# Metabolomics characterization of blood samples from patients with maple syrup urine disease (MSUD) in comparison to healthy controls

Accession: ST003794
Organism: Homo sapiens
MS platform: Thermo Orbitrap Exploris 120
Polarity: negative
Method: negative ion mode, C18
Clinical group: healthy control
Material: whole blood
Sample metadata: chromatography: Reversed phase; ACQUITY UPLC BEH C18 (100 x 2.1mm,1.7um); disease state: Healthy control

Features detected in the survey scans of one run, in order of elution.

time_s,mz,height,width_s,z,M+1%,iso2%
187,824.5451,2.5e5,7,1,54,-
187,824.5087,1.5e5,6,1,69,-
187,820.5865,1.1e5,5,-,-,-
187,775.5319,5.4e4,8,-,-,-
187,150.0019,4.6e4,5,-,-,-
188,898.5793,4.3e5,11,1,52,-
188,789.6128,3.9e5,15,1,57,12
188,93.0206,2.9e5,135,-,-,-
188,461.3638,2.0e5,6,1,30,-
188,571.3784,1.1e5,7,-,-,-
188,875.5850,6.7e4,5,-,-,-
188,204.1459,6.7e4,8,-,-,-
188,79.0176,4.8e4,21,-,-,-
188,90.8427,5.0e5,6,-,-,-
188,89.1739,2.7e5,8,-,-,-
188,775.5968,1.4e5,11,1,49,-
188,187.0976,9.0e4,13,-,-,-
188,90.9542,8.9e4,7,-,-,-
188,822.6420,5.6e4,3,-,-,-
188,828.5312,4.7e4,3,-,-,-
188,861.5496,3.7e5,8,1,63,19
188,820.5537,2.8e5,12,-,-,-
188,66.0098,2.3e5,87,-,-,-
188,774.5286,1.4e5,9,-,-,-
188,800.5431,1.2e5,13,-,-,-
188,89.2854,1.1e5,8,-,-,-
188,363.3268,9.5e4,5,-,-,-
188,781.5942,6.3e4,17,-,-,-
188,129.0557,5.6e4,10,-,-,-
188,68.0016,4.7e4,6,-,-,-
188,807.5374,4.7e4,3,-,-,-
188,792.5318,1.9e5,9,-,-,-
189,120.0316,5.0e5,29,-,-,-
189,884.5635,2.6e5,11,-,-,-
189,688.4924,1.7e5,9,1,50,-
189,781.5224,1.3e5,9,-,-,-
189,507.3814,7.5e4,11,-,-,-
189,850.5974,7.3e4,9,-,-,-
189,893.6806,6.8e4,25,-,-,-
189,545.3827,5.3e4,6,-,-,-
